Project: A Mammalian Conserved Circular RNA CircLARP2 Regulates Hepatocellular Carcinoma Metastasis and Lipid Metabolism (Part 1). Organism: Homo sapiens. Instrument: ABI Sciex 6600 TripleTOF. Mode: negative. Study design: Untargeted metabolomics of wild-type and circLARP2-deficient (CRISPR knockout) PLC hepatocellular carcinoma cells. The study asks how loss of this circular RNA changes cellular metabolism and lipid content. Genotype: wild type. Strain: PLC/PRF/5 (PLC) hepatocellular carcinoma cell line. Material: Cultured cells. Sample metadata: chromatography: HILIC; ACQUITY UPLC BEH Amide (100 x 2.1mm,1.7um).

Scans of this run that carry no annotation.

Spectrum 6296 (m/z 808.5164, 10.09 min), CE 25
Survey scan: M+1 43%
76.018 (int. 3)
140.012 (int. 5)
152.995 (int. 3)
170.109 (int. 3)
243.850 (int. 3)
253.218 (int. 8)
267.234 (int. 6)
279.234 (int. 100)
279.267 (int. 6)
281.249 (int. 72)
413.172 (int. 3)
478.299 (int. 6)
702.545 (int. 5)
740.525 (int. 33)

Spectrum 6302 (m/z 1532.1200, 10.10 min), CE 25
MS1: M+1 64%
77.420 (int. 9)
78.958 (int. 11)
104.679 (int. 8)
184.209 (int. 10)
253.218 (int. 100)
267.234 (int. 41)
279.234 (int. 67)
281.250 (int. 87)
303.235 (int. 24)
327.235 (int. 34)
700.534 (int. 50)
702.126 (int. 10)
740.526 (int. 15)
746.513 (int. 20)
756.560 (int. 36)
795.287 (int. 13)

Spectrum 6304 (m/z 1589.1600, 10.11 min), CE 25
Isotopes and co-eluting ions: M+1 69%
92.875 (int. 10)
267.233 (int. 71)
268.237 (int. 23)
281.250 (int. 100)
282.253 (int. 18)
301.962 (int. 15)
310.184 (int. 9)
756.559 (int. 70)
757.559 (int. 60)
1155.564 (int. 12)
1173.802 (int. 10)
1200.618 (int. 12)
1310.690 (int. 13)
1439.732 (int. 12)

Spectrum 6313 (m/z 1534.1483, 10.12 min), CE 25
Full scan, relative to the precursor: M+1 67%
86.805 (int. 4)
134.939 (int. 4)
170.471 (int. 4)
201.774 (int. 5)
220.200 (int. 5)
236.281 (int. 6)
253.218 (int. 100)
254.223 (int. 5)
267.234 (int. 59)
276.403 (int. 5)
279.235 (int. 11)
280.238 (int. 5)
281.250 (int. 90)
327.234 (int. 4)
538.221 (int. 5)
702.545 (int. 73)
756.557 (int. 78)
757.564 (int. 6)
816.586 (int. 5)

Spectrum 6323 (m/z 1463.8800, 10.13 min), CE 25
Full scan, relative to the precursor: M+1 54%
85.028 (int. 9)
87.008 (int. 58)
89.024 (int. 10)
101.024 (int. 11)
253.220 (int. 16)
254.158 (int. 9)
283.246 (int. 39)
288.094 (int. 8)
290.090 (int. 85)
303.233 (int. 17)
304.084 (int. 10)
327.234 (int. 100)
418.271 (int. 10)
436.284 (int. 31)
527.858 (int. 10)
700.693 (int. 9)
746.518 (int. 70)
1172.802 (int. 10)
1175.877 (int. 10)
1463.878 (int. 21)

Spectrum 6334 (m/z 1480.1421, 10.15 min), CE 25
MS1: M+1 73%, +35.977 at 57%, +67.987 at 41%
215.977 (int. 4)
253.218 (int. 100)
254.221 (int. 6)
255.235 (int. 4)
271.730 (int. 4)
279.234 (int. 5)
281.249 (int. 4)
283.265 (int. 5)
301.220 (int. 12)
303.232 (int. 4)
466.333 (int. 8)
702.547 (int. 87)
764.531 (int. 7)
1246.031 (int. 5)
1399.778 (int. 5)

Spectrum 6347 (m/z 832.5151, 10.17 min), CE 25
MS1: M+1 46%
112.985 (int. 18)
140.011 (int. 4)
257.228 (int. 16)
281.250 (int. 12)
283.265 (int. 51)
301.218 (int. 100)
303.233 (int. 6)
329.249 (int. 14)
375.236 (int. 5)
480.315 (int. 9)
550.805 (int. 4)
621.566 (int. 6)
764.523 (int. 44)

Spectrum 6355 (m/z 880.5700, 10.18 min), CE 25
112.985 (int. 100)
140.082 (int. 5)
253.217 (int. 37)
279.233 (int. 6)
281.250 (int. 66)
301.902 (int. 16)
305.250 (int. 9)
331.266 (int. 82)
359.299 (int. 9)
820.586 (int. 43)

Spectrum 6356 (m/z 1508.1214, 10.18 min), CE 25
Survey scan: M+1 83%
91.581 (int. 14)
127.406 (int. 12)
153.554 (int. 12)
226.415 (int. 14)
253.217 (int. 88)
254.221 (int. 19)
255.234 (int. 25)
257.228 (int. 16)
267.235 (int. 25)
279.234 (int. 100)
281.251 (int. 53)
283.266 (int. 39)
301.217 (int. 83)
480.312 (int. 17)
702.547 (int. 42)
714.528 (int. 13)
728.554 (int. 14)
730.548 (int. 25)
740.529 (int. 34)
764.527 (int. 58)
813.262 (int. 14)
868.005 (int. 17)

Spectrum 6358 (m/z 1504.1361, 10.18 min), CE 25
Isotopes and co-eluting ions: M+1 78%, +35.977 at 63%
82.506 (int. 16)
121.291 (int. 15)
123.504 (int. 14)
187.733 (int. 14)
253.218 (int. 100)
279.234 (int. 95)
399.803 (int. 14)
700.537 (int. 17)
702.549 (int. 50)
726.549 (int. 62)
728.563 (int. 19)
787.812 (int. 15)
1050.824 (int. 18)

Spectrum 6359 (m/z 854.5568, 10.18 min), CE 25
78.958 (int. 1)
112.985 (int. 10)
168.043 (int. 6)
224.070 (int. 3)
255.234 (int. 40)
277.218 (int. 2)
279.234 (int. 11)
281.250 (int. 49)
305.250 (int. 100)
307.265 (int. 6)
331.266 (int. 83)
480.312 (int. 5)
488.321 (int. 1)
506.328 (int. 6)
530.331 (int. 1)
794.573 (int. 63)

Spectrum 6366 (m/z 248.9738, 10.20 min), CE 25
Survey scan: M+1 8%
174.085 (int. 1)
248.974 (int. 100)

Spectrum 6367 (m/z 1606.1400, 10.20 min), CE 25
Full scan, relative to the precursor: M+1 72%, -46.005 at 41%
78.958 (int. 11)
104.591 (int. 5)
152.996 (int. 9)
241.012 (int. 24)
283.267 (int. 25)
284.269 (int. 7)
301.947 (int. 12)
303.234 (int. 19)
305.250 (int. 32)
306.252 (int. 9)
329.248 (int. 6)
380.609 (int. 5)
419.259 (int. 10)
437.270 (int. 7)
476.754 (int. 5)
655.954 (int. 5)
752.563 (int. 14)
778.577 (int. 13)
887.568 (int. 75)
888.571 (int. 100)
889.596 (int. 7)
1188.929 (int. 5)

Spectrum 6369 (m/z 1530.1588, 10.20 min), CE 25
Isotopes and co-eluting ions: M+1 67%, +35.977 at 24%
145.143 (int. 12)
163.228 (int. 12)
253.218 (int. 100)
279.234 (int. 37)
283.268 (int. 25)
294.031 (int. 11)
301.217 (int. 28)
301.900 (int. 39)
303.234 (int. 48)
487.113 (int. 13)
553.981 (int. 11)
673.634 (int. 13)
702.547 (int. 51)
726.548 (int. 20)
728.563 (int. 19)
752.561 (int. 55)
764.519 (int. 20)
1425.045 (int. 17)

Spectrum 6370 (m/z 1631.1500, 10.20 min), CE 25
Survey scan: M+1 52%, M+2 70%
75.542 (int. 5)
78.958 (int. 11)
83.698 (int. 4)
101.330 (int. 5)
103.422 (int. 5)
128.804 (int. 6)
147.095 (int. 6)
241.012 (int. 22)
283.265 (int. 18)
285.172 (int. 5)
305.251 (int. 29)
306.253 (int. 6)
419.258 (int. 6)
444.271 (int. 6)
581.321 (int. 7)
887.567 (int. 100)
888.571 (int. 22)
889.574 (int. 20)
913.584 (int. 11)
992.374 (int. 6)
1376.975 (int. 6)

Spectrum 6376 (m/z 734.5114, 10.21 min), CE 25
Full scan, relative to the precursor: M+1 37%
97.906 (int. 4)
116.110 (int. 4)
138.894 (int. 4)
154.941 (int. 4)
206.012 (int. 4)
227.202 (int. 58)
255.234 (int. 12)
257.229 (int. 15)
285.260 (int. 6)
301.218 (int. 100)
303.235 (int. 8)
315.235 (int. 11)
329.250 (int. 36)
422.268 (int. 6)
432.288 (int. 10)
450.302 (int. 24)
467.375 (int. 5)
516.118 (int. 5)
674.517 (int. 18)
734.514 (int. 29)

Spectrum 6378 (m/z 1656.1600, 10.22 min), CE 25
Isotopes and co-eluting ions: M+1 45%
78.958 (int. 11)
152.997 (int. 10)
169.709 (int. 10)
170.112 (int. 11)
241.012 (int. 42)
255.459 (int. 9)
265.238 (int. 9)
283.264 (int. 41)
305.250 (int. 47)
306.254 (int. 12)
419.259 (int. 16)
441.617 (int. 10)
525.098 (int. 10)
571.703 (int. 12)
867.517 (int. 9)
887.569 (int. 100)
888.576 (int. 96)
889.580 (int. 15)
1545.842 (int. 11)

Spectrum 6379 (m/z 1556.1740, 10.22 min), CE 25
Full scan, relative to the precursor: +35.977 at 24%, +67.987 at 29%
75.422 (int. 14)
104.470 (int. 13)
139.663 (int. 16)
253.217 (int. 100)
265.716 (int. 13)
279.238 (int. 13)
287.496 (int. 14)
303.234 (int. 70)
329.252 (int. 18)
337.229 (int. 13)
685.564 (int. 18)
702.545 (int. 72)
728.567 (int. 18)
778.582 (int. 60)
807.041 (int. 18)
1483.590 (int. 17)

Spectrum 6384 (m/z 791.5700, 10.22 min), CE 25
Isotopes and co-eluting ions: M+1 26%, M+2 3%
168.043 (int. 6)
241.217 (int. 12)
242.222 (int. 6)
253.218 (int. 26)
254.221 (int. 16)
255.234 (int. 42)
256.237 (int. 28)
267.234 (int. 100)
268.237 (int. 63)
269.250 (int. 5)
281.250 (int. 24)
282.252 (int. 15)
301.218 (int. 12)
302.220 (int. 9)
303.234 (int. 10)
304.237 (int. 8)
309.281 (int. 6)
310.285 (int. 4)
329.250 (int. 5)
355.266 (int. 7)
356.270 (int. 4)
731.548 (int. 72)

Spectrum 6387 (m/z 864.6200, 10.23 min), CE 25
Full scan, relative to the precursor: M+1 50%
78.958 (int. 1)
152.996 (int. 1)
231.213 (int. 1)
281.250 (int. 1)
285.259 (int. 5)
301.904 (int. 1)
329.250 (int. 100)
330.252 (int. 2)
403.264 (int. 1)
474.337 (int. 4)
492.348 (int. 11)
804.594 (int. 41)

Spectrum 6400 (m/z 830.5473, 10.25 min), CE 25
100.969 (int. 4)
112.985 (int. 100)
168.043 (int. 5)
209.914 (int. 4)
255.234 (int. 27)
256.237 (int. 25)
257.241 (int. 5)
279.234 (int. 12)
280.237 (int. 7)
281.249 (int. 17)
282.254 (int. 10)
305.250 (int. 34)
306.253 (int. 46)
307.255 (int. 22)
481.311 (int. 7)
570.167 (int. 4)
770.562 (int. 48)

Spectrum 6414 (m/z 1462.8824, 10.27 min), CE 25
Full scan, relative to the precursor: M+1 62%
87.008 (int. 47)
103.857 (int. 21)
217.858 (int. 24)
219.033 (int. 21)
290.088 (int. 100)
377.380 (int. 24)

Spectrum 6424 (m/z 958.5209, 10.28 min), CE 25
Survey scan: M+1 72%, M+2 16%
87.008 (int. 54)
89.023 (int. 7)
101.024 (int. 8)
126.056 (int. 8)
142.050 (int. 11)
154.049 (int. 7)
168.066 (int. 12)
174.956 (int. 21)
221.100 (int. 7)
290.089 (int. 100)
291.092 (int. 8)
294.117 (int. 6)
323.891 (int. 7)
362.133 (int. 7)
658.084 (int. 6)
715.134 (int. 7)
958.518 (int. 49)

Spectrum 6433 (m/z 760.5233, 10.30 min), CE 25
78.958 (int. 5)
140.011 (int. 2)
152.996 (int. 6)
191.182 (int. 1)
229.197 (int. 3)
253.218 (int. 100)
255.234 (int. 13)
281.249 (int. 5)
283.242 (int. 22)
327.234 (int. 45)
329.251 (int. 2)
391.226 (int. 6)
409.234 (int. 2)
417.243 (int. 2)
419.259 (int. 3)
432.290 (int. 4)
446.307 (int. 2)
450.301 (int. 17)
464.317 (int. 8)
673.483 (int. 8)
700.532 (int. 31)
760.530 (int. 18)

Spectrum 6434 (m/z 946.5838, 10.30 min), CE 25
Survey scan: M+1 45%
109.095 (int. 5)
112.985 (int. 100)
367.183 (int. 6)
385.283 (int. 5)
711.663 (int. 7)
830.514 (int. 5)
887.362 (int. 6)

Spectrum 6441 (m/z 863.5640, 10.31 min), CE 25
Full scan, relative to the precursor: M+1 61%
78.958 (int. 7)
152.995 (int. 11)
223.002 (int. 10)
241.012 (int. 29)
255.234 (int. 6)
281.250 (int. 21)
283.266 (int. 27)
297.040 (int. 6)
301.901 (int. 5)
309.282 (int. 9)
311.275 (int. 4)
329.251 (int. 6)
330.252 (int. 3)
355.266 (int. 19)
356.269 (int. 21)
391.227 (int. 6)
419.258 (int. 12)
465.321 (int. 4)
553.284 (int. 3)
581.312 (int. 11)
803.581 (int. 22)
863.570 (int. 100)

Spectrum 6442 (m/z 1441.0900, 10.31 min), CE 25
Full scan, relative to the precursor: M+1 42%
253.219 (int. 14)
254.222 (int. 4)
259.245 (int. 8)
265.874 (int. 3)
303.234 (int. 100)
304.238 (int. 30)
418.274 (int. 5)
436.287 (int. 13)
437.289 (int. 5)
672.495 (int. 3)
722.515 (int. 33)
723.518 (int. 33)
810.084 (int. 3)

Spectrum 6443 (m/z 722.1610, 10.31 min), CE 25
140.011 (int. 2)
196.038 (int. 2)
205.196 (int. 2)
259.244 (int. 8)
303.234 (int. 100)
418.275 (int. 5)
436.285 (int. 13)

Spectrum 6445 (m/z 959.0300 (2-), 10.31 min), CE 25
87.008 (int. 40)
142.050 (int. 11)
144.545 (int. 6)
174.957 (int. 8)
290.090 (int. 77)
291.090 (int. 13)
301.898 (int. 13)
495.599 (int. 6)
626.356 (int. 6)
691.804 (int. 7)
698.596 (int. 7)
959.023 (int. 100)
1373.236 (int. 6)

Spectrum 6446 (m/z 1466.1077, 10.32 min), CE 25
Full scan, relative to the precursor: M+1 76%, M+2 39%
110.107 (int. 3)
191.173 (int. 2)
234.150 (int. 3)
253.218 (int. 14)
259.244 (int. 7)
297.223 (int. 3)
301.949 (int. 5)
303.234 (int. 100)
304.238 (int. 10)
305.248 (int. 4)
306.256 (int. 4)
329.249 (int. 13)
388.033 (int. 2)
418.274 (int. 3)
436.284 (int. 16)
672.506 (int. 3)
722.518 (int. 44)
723.520 (int. 5)
748.532 (int. 6)
1190.913 (int. 3)
